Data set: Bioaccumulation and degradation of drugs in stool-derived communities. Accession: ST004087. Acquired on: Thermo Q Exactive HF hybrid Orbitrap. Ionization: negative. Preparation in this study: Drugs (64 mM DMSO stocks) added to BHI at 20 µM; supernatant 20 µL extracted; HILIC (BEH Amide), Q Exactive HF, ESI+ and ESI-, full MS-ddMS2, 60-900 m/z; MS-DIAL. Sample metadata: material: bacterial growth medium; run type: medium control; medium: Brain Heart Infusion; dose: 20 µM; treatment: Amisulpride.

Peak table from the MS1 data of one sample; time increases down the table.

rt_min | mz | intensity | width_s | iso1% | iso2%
0.34 | 100.933 | 1.4e6 | 4 | - | -
0.34 | 187.941 | 1.1e6 | 3 | - | -
0.34 | 173.926 | 9.7e5 | 2 | - | -
0.34 | 144.923 | 9.1e5 | 3 | - | -
0.34 | 299.919 | 8.3e5 | 1 | 15 | -
0.34 | 102.948 | 5.2e5 | 9 | - | -
0.34 | 99.925 | 4.9e5 | 1 | - | -
0.34 | 232.931 | 4.8e5 | 2 | 19 | -
0.34 | 362.876 | 4.7e5 | 3 | 22 | -
0.34 | 117.928 | 3.4e5 | 1 | - | -
0.34 | 163.897 | 3.3e5 | 1 | - | -
0.34 | 129.936 | 2.9e5 | 2 | - | -
0.34 | 229.937 | 2.7e5 | 3 | - | -
0.34 | 221.903 | 2.3e5 | 1 | - | -
0.34 | 218.929 | 2.1e5 | 1 | - | -
0.34 | 116.920 | 2.0e5 | 2 | - | -
0.34 | 192.928 | 1.8e5 | 8 | - | -
0.34 | 119.907 | 1.6e5 | 1 | - | -
0.34 | 170.870 | 1.5e5 | 3 | - | -
0.34 | 188.941 | 1.4e5 | 1 | - | -
0.34 | 233.930 | 1.4e5 | 3 | - | -
0.34 | 165.074 | 1.3e5 | 22 | - | -
0.34 | 321.872 | 1.2e5 | 1 | - | -
0.34 | 231.033 | 3.2e5 | 2 | - | -
0.34 | 282.959 | 2.8e5 | 3 | - | -
0.34 | 277.021 | 1.5e5 | 2 | - | -
0.35 | 203.002 | 6.5e5 | 2 | - | -
0.35 | 240.911 | 2.6e5 | 4 | - | -
0.35 | 135.970 | 2.6e5 | 3 | - | -
0.35 | 180.973 | 1.5e5 | 3 | - | -
0.35 | 228.070 | 1.4e5 | 13 | - | -
0.36 | 587.383 | 4.6e5 | 2 | 34 | -
0.36 | 258.916 | 3.9e5 | 5 | - | -
0.36 | 188.986 | 2.2e5 | 2 | - | -
0.37 | 180.899 | 3.0e5 | 3 | - | -
0.37 | 326.904 | 1.6e5 | 4 | - | -
0.37 | 136.909 | 1.4e5 | 3 | - | -
0.37 | 220.147 | 4.8e5 | 2 | - | -
0.37 | 233.154 | 3.7e5 | 3 | - | -
0.37 | 180.030 | 3.5e5 | 2 | - | -
0.38 | 567.392 | 5.5e5 | 2 | 36 | -
0.38 | 239.129 | 5.4e5 | 2 | - | -
0.38 | 365.216 | 5.0e5 | 2 | - | -
0.38 | 381.211 | 2.8e5 | 2 | - | -
0.38 | 130.992 | 2.0e5 | 6 | - | -
0.38 | 583.387 | 1.3e5 | 2 | - | -
0.39 | 403.307 | 1.2e6 | 2 | 24 | -
0.39 | 61.987 | 1.2e6 | 4 | - | -
0.39 | 118.050 | 6.5e5 | 19 | - | -
0.39 | 547.017 | 5.3e5 | 2 | - | -
0.39 | 365.247 | 5.0e5 | 2 | 26 | -
0.39 | 104.034 | 4.4e5 | 11 | - | -
0.39 | 695.565 | 3.4e5 | 2 | - | -
0.39 | 188.933 | 2.9e5 | 9 | - | -
0.39 | 498.230 | 2.1e5 | 2 | - | -
0.39 | 128.959 | 1.8e5 | 6 | - | -
0.39 | 187.108 | 1.3e5 | 5 | - | -
0.40 | 375.275 | 1.3e6 | 2 | 23 | -
0.40 | 387.115 | 4.5e5 | 9 | 15 | -
0.40 | 179.056 | 3.6e5 | 5 | - | -
0.40 | 141.045 | 3.1e5 | 2 | - | -
0.40 | 186.056 | 3.0e5 | 2 | - | -
0.40 | 196.007 | 3.0e5 | 2 | - | -
0.40 | 323.014 | 1.7e5 | 6 | - | -
0.41 | 285.055 | 1.1e6 | 1 | - | -
0.41 | 293.176 | 6.9e5 | 2 | 22 | -
0.41 | 228.103 | 6.7e5 | 1 | - | -
0.41 | 290.119 | 6.7e5 | 2 | - | -
0.41 | 194.118 | 6.1e5 | 2 | - | -
0.41 | 198.150 | 6.1e5 | 1 | - | -
0.41 | 118.029 | 5.0e5 | 2 | - | -
0.41 | 253.145 | 3.8e5 | 2 | - | -
0.41 | 331.061 | 3.1e5 | 2 | - | -
0.41 | 309.171 | 2.9e5 | 1 | - | -
0.41 | 305.023 | 2.3e5 | 4 | - | -
0.41 | 206.082 | 2.3e5 | 3 | - | -
0.41 | 291.008 | 1.8e5 | 6 | - | -
0.41 | 202.051 | 1.5e5 | 2 | - | -
0.42 | 145.048 | 1.5e6 | 2 | - | -
0.42 | 204.066 | 1.4e6 | 1 | - | -
0.42 | 164.035 | 1.3e6 | 2 | - | -
0.42 | 172.040 | 1.3e6 | 2 | - | -
0.42 | 141.001 | 9.8e5 | 2 | - | -
0.42 | 180.066 | 9.3e5 | 2 | - | -
0.42 | 214.087 | 7.3e5 | 2 | - | -
0.42 | 241.010 | 6.9e5 | 3 | - | -
0.42 | 94.994 | 6.3e5 | 4 | - | -
0.42 | 172.080 | 6.1e5 | 2 | - | -
0.42 | 135.044 | 6.0e5 | 2 | - | -
0.42 | 313.177 | 6.0e5 | 2 | - | -
0.42 | 184.134 | 5.6e5 | 2 | - | -
0.42 | 276.124 | 4.5e5 | 2 | - | -
0.42 | 273.017 | 4.2e5 | 4 | - | -
0.42 | 255.026 | 3.8e5 | 3 | - | -
0.42 | 173.093 | 3.4e5 | 2 | - | -
0.42 | 137.023 | 3.1e5 | 2 | - | -
0.42 | 259.001 | 2.9e5 | 4 | - | -
0.42 | 260.097 | 2.8e5 | 2 | - | -
0.42 | 367.231 | 2.2e5 | 2 | - | -
0.42 | 237.035 | 2.1e5 | 3 | - | -
0.42 | 171.007 | 2.1e5 | 2 | - | -
0.42 | 141.016 | 2.0e5 | 2 | - | -
0.42 | 333.018 | 1.9e5 | 4 | - | -
0.42 | 287.033 | 1.8e5 | 4 | - | -
0.42 | 315.028 | 1.7e5 | 4 | - | -
0.42 | 271.021 | 1.6e5 | 4 | - | -
0.42 | 269.042 | 1.6e5 | 2 | - | -
0.42 | 355.020 | 1.5e5 | 6 | - | -
0.42 | 235.020 | 1.4e5 | 2 | - | -
0.42 | 319.039 | 1.4e5 | 6 | - | -
0.42 | 152.996 | 1.3e5 | 26 | - | -
0.42 | 295.041 | 1.3e5 | 1 | - | -
0.42 | 240.124 | 1.3e5 | 6 | - | -
0.42 | 135.006 | 1.3e5 | 2 | - | -
0.42 | 150.055 | 1.5e6 | 2 | - | -
0.42 | 144.991 | 1.3e6 | 2 | - | -
0.42 | 149.024 | 1.2e6 | 2 | - | -
0.42 | 186.040 | 1.1e6 | 2 | - | -
0.42 | 123.008 | 1.0e6 | 2 | - | -
0.42 | 174.056 | 9.7e5 | 2 | - | -
0.42 | 153.022 | 9.7e5 | 2 | - | -
0.42 | 277.184 | 8.7e5 | 2 | 17 | -
0.42 | 79.956 | 8.6e5 | 2 | - | -
0.42 | 176.998 | 8.3e5 | 2 | - | -
0.42 | 217.018 | 8.0e5 | 2 | - | -
0.42 | 181.050 | 7.8e5 | 2 | - | -
0.42 | 215.038 | 7.8e5 | 1 | - | -
0.42 | 226.018 | 7.8e5 | 2 | - | -
0.42 | 223.020 | 7.7e5 | 2 | - | -
0.42 | 191.019 | 7.2e5 | 2 | - | -
0.42 | 428.186 | 7.0e5 | 2 | 21 | -
0.42 | 172.991 | 7.0e5 | 2 | - | -
0.42 | 127.000 | 6.9e5 | 3 | - | -
0.42 | 191.013 | 6.9e5 | 2 | - | -
0.42 | 135.970 | 6.8e5 | 10 | - | -
0.42 | 209.004 | 6.7e5 | 2 | - | -
0.42 | 299.161 | 6.7e5 | 2 | - | -
0.42 | 291.200 | 6.6e5 | 2 | 19 | -
0.42 | 459.281 | 6.3e5 | 2 | - | -
0.42 | 201.022 | 6.3e5 | 2 | - | -
0.42 | 214.108 | 6.0e5 | 2 | - | -
0.42 | 153.019 | 5.9e5 | 2 | - | -
0.42 | 249.985 | 5.4e5 | 1 | - | -
0.42 | 128.996 | 5.1e5 | 2 | - | -
0.42 | 354.240 | 4.8e5 | 2 | - | -
0.42 | 305.216 | 4.7e5 | 2 | - | -
0.42 | 228.160 | 4.7e5 | 2 | - | -
0.42 | 109.029 | 4.7e5 | 2 | - | -
0.42 | 249.153 | 4.6e5 | 2 | - | -
0.42 | 92.995 | 4.2e5 | 2 | - | -
0.42 | 205.029 | 4.2e5 | 2 | - | -
0.42 | 214.145 | 4.1e5 | 2 | - | -
0.42 | 155.873 | 3.7e5 | 2 | - | -
0.42 | 230.013 | 3.7e5 | 1 | - | -
0.42 | 179.035 | 3.6e5 | 3 | - | -
0.42 | 329.234 | 3.4e5 | 2 | - | -
0.42 | 262.145 | 3.3e5 | 2 | - | -
0.42 | 188.002 | 3.1e5 | 2 | - | -
0.42 | 178.050 | 3.0e5 | 3 | - | -
0.42 | 132.029 | 2.9e5 | 9 | - | -
0.42 | 239.997 | 2.6e5 | 2 | - | -
0.42 | 283.021 | 2.6e5 | 2 | - | -
0.42 | 173.023 | 2.6e5 | 3 | - | -
0.42 | 207.008 | 2.6e5 | 2 | - | -
0.42 | 204.993 | 2.6e5 | 2 | - | -
0.42 | 226.995 | 2.5e5 | 5 | - | -
0.42 | 212.002 | 2.5e5 | 2 | - | -
0.42 | 299.016 | 2.4e5 | 2 | - | -
0.42 | 285.146 | 2.4e5 | 2 | - | -
0.42 | 251.015 | 2.3e5 | 3 | - | -
0.42 | 239.015 | 2.3e5 | 3 | - | -
0.42 | 281.025 | 2.3e5 | 2 | - | -
0.42 | 188.071 | 2.3e5 | 2 | - | -
0.42 | 221.024 | 2.2e5 | 2 | - | -
0.42 | 301.012 | 2.1e5 | 4 | - | -
0.42 | 179.001 | 2.1e5 | 2 | - | -
0.42 | 253.030 | 2.1e5 | 2 | - | -
0.42 | 311.169 | 2.1e5 | 4 | - | -
0.42 | 175.002 | 2.0e5 | 2 | - | -
0.42 | 309.044 | 2.0e5 | 2 | - | -
0.42 | 319.003 | 2.0e5 | 4 | - | -
0.42 | 269.006 | 2.0e5 | 2 | - | -
0.42 | 363.029 | 2.0e5 | 3 | - | -
0.42 | 331.022 | 2.0e5 | 3 | - | -
0.42 | 157.872 | 2.0e5 | 2 | - | -
0.42 | 257.006 | 1.9e5 | 6 | - | -
0.42 | 265.031 | 1.9e5 | 1 | - | -
0.42 | 319.231 | 1.9e5 | 2 | - | -
0.42 | 219.009 | 1.8e5 | 3 | - | -
0.42 | 179.082 | 1.7e5 | 1 | - | -
0.42 | 236.999 | 1.7e5 | 2 | - | -
0.42 | 235.004 | 1.7e5 | 3 | - | -
0.42 | 317.007 | 1.7e5 | 3 | - | -
0.42 | 165.066 | 1.7e5 | 4 | - | -
0.42 | 313.032 | 1.7e5 | 3 | - | -
0.42 | 267.010 | 1.6e5 | 2 | - | -
0.42 | 369.019 | 1.6e5 | 3 | - | -
0.42 | 340.167 | 1.6e5 | 2 | - | -
0.42 | 176.071 | 1.6e5 | 2 | - | -
0.42 | 268.130 | 1.5e5 | 2 | - | -
0.42 | 349.013 | 1.5e5 | 3 | - | -
0.42 | 214.050 | 1.5e5 | 5 | - | -
0.42 | 289.012 | 1.5e5 | 6 | - | -
0.42 | 325.185 | 1.4e5 | 4 | - | -
0.42 | 248.960 | 1.4e5 | 2 | - | -
0.42 | 321.018 | 1.3e5 | 6 | - | -
0.42 | 119.024 | 1.3e5 | 3 | - | -
0.42 | 224.999 | 1.3e5 | 7 | - | -
0.43 | 183.848 | 9.9e5 | 2 | - | -
0.43 | 235.926 | 8.5e5 | 2 | - | -
0.43 | 185.845 | 5.7e5 | 2 | - | -
0.43 | 299.919 | 3.9e5 | 2 | - | -
0.43 | 165.019 | 3.2e5 | 2 | - | -
0.43 | 336.859 | 2.8e5 | 8 | - | -
0.43 | 252.948 | 2.4e5 | 3 | - | -
0.43 | 96.959 | 2.3e5 | 14 | - | -
0.43 | 263.083 | 1.9e5 | 2 | - | -
0.43 | 225.017 | 1.9e5 | 4 | - | -
0.43 | 247.120 | 1.4e5 | 3 | - | -
0.43 | 349.867 | 1.3e5 | 7 | - | -
0.43 | 299.198 | 1.3e5 | 2 | - | -
0.43 | 189.931 | 1.3e5 | 9 | - | -
0.44 | 213.070 | 9.5e5 | 4 | - | -
0.44 | 175.061 | 5.3e5 | 3 | - | -
0.44 | 167.046 | 2.1e5 | 3 | - | -
0.44 | 181.098 | 1.5e6 | 6 | - | -
0.44 | 128.948 | 7.6e5 | 2 | - | -
0.44 | 130.943 | 5.3e5 | 3 | - | -
0.44 | 232.931 | 4.2e5 | 9 | 24 | -
0.44 | 173.926 | 3.3e5 | 3 | - | -
0.44 | 151.051 | 2.6e5 | 4 | - | -
0.44 | 248.922 | 2.3e5 | 3 | - | -
0.44 | 119.975 | 1.5e5 | 2 | - | -
0.44 | 139.006 | 1.5e5 | 2 | - | -
0.44 | 214.880 | 1.4e5 | 2 | - | -
0.44 | 191.932 | 1.3e5 | 9 | - | -
0.44 | 437.291 | 1.3e5 | 2 | - | -
0.45 | 187.861 | 1.0e6 | 3 | - | -
0.45 | 189.858 | 6.5e5 | 3 | - | -
0.45 | 242.013 | 6.3e5 | 3 | - | -
0.45 | 164.836 | 5.6e5 | 4 | - | -
0.45 | 257.819 | 3.4e5 | 3 | - | -
0.45 | 129.019 | 3.1e5 | 3 | - | -
0.45 | 255.822 | 2.8e5 | 3 | - | -
0.45 | 207.918 | 1.6e5 | 3 | - | -
0.45 | 277.062 | 1.6e5 | 2 | - | -
0.45 | 182.896 | 1.5e5 | 4 | - | -
0.45 | 172.867 | 1.4e5 | 3 | - | -
0.45 | 221.903 | 1.3e5 | 6 | - | -
0.45 | 292.107 | 1.3e5 | 3 | - | -
0.46 | 94.994 | 1.2e6 | 4 | - | -
0.46 | 146.965 | 4.1e5 | 3 | - | -
0.46 | 166.087 | 3.7e5 | 2 | - | -
0.46 | 180.899 | 3.6e5 | 3 | - | -
0.46 | 167.931 | 3.3e5 | 2 | - | -
0.46 | 204.028 | 2.3e5 | 3 | - | -
0.46 | 128.959 | 2.1e5 | 5 | - | -
0.46 | 102.956 | 2.0e5 | 3 | - | -
0.46 | 170.870 | 1.8e5 | 4 | - | -
0.46 | 136.909 | 1.7e5 | 5 | - | -
0.46 | 134.864 | 1.6e5 | 6 | - | -
0.46 | 276.018 | 1.4e5 | 7 | - | -
0.46 | 359.087 | 1.4e5 | 2 | - | -
0.46 | 126.880 | 1.4e5 | 3 | - | -
0.46 | 386.106 | 1.3e5 | 2 | - | -
0.47 | 214.087 | 1.4e6 | 2 | 14 | -
0.47 | 231.089 | 1.4e6 | 4 | 12 | -
0.47 | 116.928 | 1.2e6 | 5 | - | -
0.47 | 222.113 | 6.3e5 | 2 | - | -
0.47 | 189.040 | 5.2e5 | 4 | - | -
0.47 | 215.033 | 4.1e5 | 4 | - | -
0.47 | 198.150 | 3.6e5 | 2 | - | -
0.47 | 115.003 | 2.8e5 | 3 | - | -
0.47 | 225.061 | 2.6e5 | 11 | - | -
0.47 | 140.985 | 2.6e5 | 3 | - | -
0.47 | 240.911 | 2.2e5 | 3 | - | -
0.47 | 199.108 | 2.2e5 | 5 | - | -
0.47 | 217.030 | 1.8e5 | 3 | - | -
0.47 | 421.187 | 1.5e5 | 2 | - | -
0.47 | 117.928 | 1.5e5 | 4 | - | -
0.47 | 119.946 | 1.4e5 | 3 | - | -
0.47 | 208.098 | 1.3e6 | 2 | 12 | -
0.47 | 184.134 | 9.9e5 | 2 | - | -
0.47 | 255.129 | 7.3e5 | 3 | 29 | -
0.47 | 214.072 | 3.8e5 | 7 | - | -
0.47 | 256.192 | 3.4e5 | 2 | - | -
0.47 | 198.059 | 3.1e5 | 2 | - | -
0.47 | 152.071 | 2.8e5 | 2 | - | -
0.47 | 154.050 | 2.4e5 | 7 | - | -
0.47 | 194.045 | 2.3e5 | 8 | - | -
0.47 | 187.097 | 1.7e5 | 3 | - | -
0.47 | 377.086 | 1.6e5 | 4 | - | -
0.47 | 210.113 | 1.5e5 | 5 | - | -
0.48 | 138.055 | 1.2e6 | 2 | 7 | -
0.48 | 172.080 | 1.1e6 | 2 | - | -
0.48 | 173.081 | 1.0e6 | 2 | - | -
0.48 | 228.160 | 9.4e5 | 2 | - | -
0.48 | 276.124 | 9.0e5 | 2 | - | -
0.48 | 112.040 | 4.8e5 | 2 | - | -
0.48 | 170.118 | 4.3e5 | 2 | - | -
0.48 | 262.109 | 4.2e5 | 2 | - | -
0.48 | 194.082 | 4.0e5 | 3 | - | -
0.48 | 158.064 | 3.3e5 | 2 | - | -
0.48 | 171.066 | 2.2e5 | 3 | - | -
0.48 | 284.114 | 1.5e5 | 2 | - | -
0.48 | 85.029 | 1.3e5 | 3 | - | -
0.49 | 159.102 | 1.3e6 | 2 | - | -
0.49 | 313.177 | 1.1e6 | 2 | 20 | -
0.49 | 226.108 | 8.6e5 | 3 | 15 | -
0.49 | 260.096 | 6.0e5 | 2 | - | -
0.49 | 115.039 | 6.0e5 | 2 | - | -
0.49 | 285.071 | 3.1e5 | 3 | - | -
0.49 | 258.052 | 2.9e5 | 3 | - | -
0.49 | 325.966 | 2.8e5 | 2 | - | -
0.49 | 256.098 | 2.8e5 | 3 | - | -
0.49 | 206.064 | 2.7e5 | 2 | - | -
0.49 | 169.050 | 1.8e5 | 3 | - | -
0.49 | 369.167 | 1.7e5 | 2 | - | -
0.49 | 249.018 | 1.5e5 | 9 | - | -
0.49 | 201.090 | 1.3e5 | 2 | - | -
0.49 | 352.224 | 1.3e5 | 5 | - | -
0.49 | 268.080 | 1.0e6 | 3 | 10 | -
0.49 | 214.145 | 1.0e6 | 3 | 14 | -
0.49 | 401.193 | 7.0e5 | 2 | 21 | -
0.49 | 341.021 | 5.5e5 | 3 | 19 | -
0.49 | 283.076 | 4.1e5 | 3 | - | -
0.49 | 300.018 | 3.5e5 | 3 | - | -
0.49 | 423.175 | 3.0e5 | 2 | - | -
0.49 | 182.118 | 2.8e5 | 4 | - | -
0.49 | 242.082 | 2.6e5 | 3 | - | -
0.49 | 380.157 | 2.4e5 | 3 | - | -
0.49 | 332.136 | 2.1e5 | 2 | - | -
0.49 | 325.176 | 1.9e5 | 3 | - | -
0.49 | 346.023 | 1.7e5 | 2 | - | -
0.49 | 295.015 | 1.7e5 | 3 | - | -
0.49 | 500.262 | 1.6e5 | 2 | - | -
0.49 | 353.101 | 1.6e5 | 2 | - | -
0.49 | 266.140 | 1.5e5 | 2 | - | -
0.49 | 284.054 | 1.5e5 | 3 | - | -
0.49 | 157.086 | 1.4e5 | 2 | - | -
0.49 | 336.068 | 1.4e5 | 2 | - | -
0.49 | 289.989 | 1.3e5 | 2 | - | -
0.50 | 239.140 | 1.3e6 | 4 | 12 | -
0.50 | 190.087 | 7.4e5 | 6 | - | -
0.50 | 262.145 | 7.3e5 | 3 | 19 | -
0.50 | 212.093 | 5.0e5 | 5 | - | -
0.50 | 145.086 | 4.8e5 | 3 | - | -
0.50 | 128.107 | 3.5e5 | 3 | - | -
0.50 | 248.093 | 2.6e5 | 3 | - | -
0.50 | 168.102 | 2.1e5 | 6 | - | -
0.50 | 306.036 | 1.4e5 | 2 | - | -
0.51 | 401.229 | 7.4e5 | 2 | 17 | -
0.51 | 268.117 | 2.6e5 | 3 | - | -
0.51 | 387.178 | 2.5e5 | 3 | - | -
0.51 | 248.129 | 2.5e5 | 3 | - | -
0.51 | 130.032 | 2.5e5 | 5 | - | -
0.51 | 237.124 | 2.2e5 | 6 | - | -
0.51 | 239.997 | 2.0e5 | 2 | - | -
0.51 | 250.120 | 1.5e5 | 4 | - | -
0.51 | 347.161 | 1.4e5 | 3 | - | -
0.51 | 435.177 | 1.3e5 | 2 | - | -
0.52 | 98.024 | 1.4e6 | 2 | - | -
0.52 | 172.061 | 1.1e6 | 2 | - | -
0.52 | 162.055 | 9.9e5 | 7 | 11 | -
0.52 | 197.045 | 7.7e5 | 7 | - | -
0.52 | 285.146 | 7.6e5 | 6 | 16 | -
0.52 | 153.022 | 4.7e5 | 2 | - | -
0.52 | 314.122 | 3.6e5 | 2 | - | -
0.52 | 387.214 | 3.6e5 | 2 | - | -
0.52 | 435.214 | 2.6e5 | 2 | - | -
0.52 | 269.187 | 2.6e5 | 4 | - | -
0.52 | 201.113 | 2.5e5 | 2 | - | -
0.52 | 246.117 | 1.9e5 | 2 | - | -
0.52 | 236.105 | 1.8e5 | 3 | - | -
0.52 | 331.133 | 1.7e5 | 2 | - | -
0.52 | 139.039 | 1.5e5 | 4 | - | -
0.52 | 343.049 | 9.7e5 | 2 | - | -
0.52 | 225.124 | 7.8e5 | 5 | 19 | -
0.52 | 157.050 | 5.7e5 | 3 | - | -
0.52 | 370.068 | 4.7e5 | 2 | - | -
0.52 | 244.098 | 4.7e5 | 5 | - | -
0.52 | 199.058 | 4.3e5 | 3 | - | -
0.52 | 194.996 | 3.5e5 | 3 | - | -
0.52 | 178.050 | 3.5e5 | 5 | - | -
0.52 | 143.034 | 2.7e5 | 4 | - | -
0.52 | 119.975 | 2.7e5 | 2 | - | -
0.52 | 209.004 | 2.5e5 | 22 | - | -
0.52 | 256.119 | 2.3e5 | 3 | - | -
0.52 | 269.060 | 2.1e5 | 3 | - | -
0.52 | 213.994 | 2.0e5 | 3 | - | -
0.52 | 231.160 | 1.9e5 | 3 | - | -
0.52 | 181.061 | 1.7e5 | 3 | - | -
0.52 | 267.135 | 1.6e5 | 10 | - | -
0.52 | 327.006 | 1.6e5 | 6 | - | -
0.52 | 333.146 | 1.3e5 | 4 | - | -
0.53 | 127.039 | 1.4e6 | 4 | - | -
0.53 | 187.097 | 1.4e6 | 2 | - | -
0.53 | 128.948 | 1.0e6 | 2 | - | -
0.53 | 139.003 | 5.6e5 | 2 | - | -
0.53 | 259.191 | 4.4e5 | 2 | - | -
